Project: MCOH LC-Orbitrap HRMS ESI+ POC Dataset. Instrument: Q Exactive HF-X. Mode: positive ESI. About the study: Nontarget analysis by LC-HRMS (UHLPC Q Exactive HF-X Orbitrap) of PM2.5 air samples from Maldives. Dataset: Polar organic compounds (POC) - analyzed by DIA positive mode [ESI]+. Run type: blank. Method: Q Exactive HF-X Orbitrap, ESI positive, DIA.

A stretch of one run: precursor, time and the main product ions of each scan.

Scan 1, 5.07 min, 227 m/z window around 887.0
73.0469/12
80.9553/26
82.9524/5
85.0352/8
88.9843/10
91.0626/20
96.9252/34
97.0318/5
98.9224/11
103.0155/5
112.8958/100
114.8932/41
128.9537/7
136.0618/5
139.9149/16
145.0495/9
147.0031/9
152.0568/5
162.9771/9
164.9209/9
167.0556/10
172.0345/6
188.9024/6
204.8317/5
225.0432/6
237.0794/11
239.0949/5
285.0104/8
299.0616/13
300.0623/4
355.0695/5
371.1013/7
395.2160/6
433.1618/4
832.2391/7
833.2430/6

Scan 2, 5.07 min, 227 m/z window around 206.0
55.0546/17
59.0607/20
62.9293/6
83.0931/8
98.9788/4
100.1155/100
101.1178/7

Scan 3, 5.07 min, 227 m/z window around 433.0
55.0546/57
57.0702/4
59.0606/17
83.0567/7
83.0931/6
100.0791/3
100.1155/15
111.0441/6
128.0706/4
182.1540/5
210.1489/100
211.1524/13
227.1754/13
228.1595/48
229.1629/5
245.1861/6
337.2120/38
338.2155/8
355.2227/21
356.2262/5
373.2334/5
395.2152/62
396.2186/12
411.1893/5

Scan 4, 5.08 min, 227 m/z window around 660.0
55.0546/14
59.0607/4
70.0653/4
80.9553/7
83.0931/12
88.9843/5
91.0595/5
91.0627/9
96.9252/6
100.0791/11
100.1156/43
111.0441/17
112.0758/4
112.8958/16
114.8931/5
128.0706/8
128.9535/5
140.0707/5
147.0031/5
154.0864/4
182.1541/60
182.1904/4
183.1578/6
210.1491/11
225.0434/4
237.0795/5
249.1573/4
355.2227/4
373.2334/12
395.2159/5
581.3915/9
599.4017/100
600.4048/38
601.4081/7
621.3837/36
622.3865/12

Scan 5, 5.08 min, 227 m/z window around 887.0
73.0470/11
80.9553/26
82.9524/9
85.0352/7
88.9843/12
91.0626/21
96.9253/33
97.0317/6
98.9223/12
103.0156/7
112.8958/100
114.8932/46
116.8913/5
134.9609/5
136.0618/5
139.9148/16
144.9277/5
145.0497/8
147.0030/9
162.9770/10
164.9209/8
167.0555/15
172.0344/6
178.9512/6
188.9022/8
225.0430/6
237.0796/9
239.0946/10
285.0100/8
299.0614/12
325.1129/7
355.0699/5
359.0285/5
371.1021/12
832.2410/8
833.2387/6

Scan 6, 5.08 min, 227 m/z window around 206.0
55.0546/16
59.0606/17
62.9293/6
83.0931/8
98.9787/4
100.1155/100
101.1178/7

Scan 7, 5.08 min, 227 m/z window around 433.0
55.0546/51
57.0702/4
59.0606/17
83.0567/7
83.0931/5
100.1155/14
111.0442/6
128.0707/4
182.1541/4
210.1489/100
211.1524/13
227.1754/15
228.1595/45
229.1630/6
245.1861/6
337.2121/37
338.2154/8
355.2228/21
356.2262/4
373.2334/5
395.2152/61
396.2186/13
411.1890/4

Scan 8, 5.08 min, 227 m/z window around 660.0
55.0546/12
59.0607/4
70.0653/4
80.9552/8
82.0726/4
83.0568/4
83.0931/12
88.9843/4
91.0594/5
91.0626/8
96.9252/6
100.0791/11
100.1155/44
111.0442/15
112.0757/5
112.8958/15
114.8931/6
128.0707/10
128.9536/4
140.0707/4
147.0029/5
182.1541/56
182.1903/5
183.1575/6
210.1491/11
237.0795/6
249.1574/5
355.2229/4
371.1010/4
373.2335/11
581.3917/9
599.4017/100
600.4050/35
601.4093/7
621.3837/37
622.3866/12

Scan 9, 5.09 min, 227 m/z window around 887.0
73.0468/17
80.9553/27
81.0409/5
82.9525/8
85.0352/10
88.9842/12
91.0627/24
96.9252/34
97.0319/8
98.9223/14
103.0155/8
112.8958/100
114.8931/41
116.8910/5
128.9536/8
139.9147/18
145.0497/9
147.0030/11
162.9771/9
163.0604/6
164.9207/9
167.0556/13
172.0347/7
178.9509/6
188.9023/8
204.8315/5
225.0426/6
237.0793/8
239.0950/7
285.0100/10
299.0614/11
325.1131/6
371.1020/9
832.2408/6
833.2379/7
834.2410/5

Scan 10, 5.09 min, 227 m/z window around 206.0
55.0546/17
59.0606/17
62.9293/5
83.0931/7
100.1155/100
101.1178/7

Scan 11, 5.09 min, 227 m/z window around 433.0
55.0546/63
57.0702/5
59.0607/17
82.0726/4
83.0567/9
83.0931/7
100.0791/4
100.1155/18
111.0441/6
128.0706/4
182.1541/5
210.1489/100
211.1523/12
227.1754/17
228.1595/45
229.1631/6
245.1860/6
249.1573/3
337.2120/38
338.2153/7
355.2227/22
356.2263/4
373.2334/6
395.2152/62
396.2184/13
411.1891/4

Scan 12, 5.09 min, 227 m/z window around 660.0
55.0546/16
59.0607/4
70.0653/5
73.0469/5
80.9553/10
83.0568/4
83.0931/13
88.9842/5
91.0594/4
91.0626/10
96.9252/7
100.0792/13
100.1155/47
111.0442/18
112.0758/5
112.8958/20
114.8931/8
128.0706/10
128.9536/4
140.0706/4
147.0030/6
154.0865/5
182.1541/60
183.1575/7
210.1490/12
237.0794/7
249.1576/5
355.2230/4
371.1015/5
373.2333/9
581.3913/7
599.4017/100
600.4050/36
601.4077/6
621.3834/37
622.3876/12
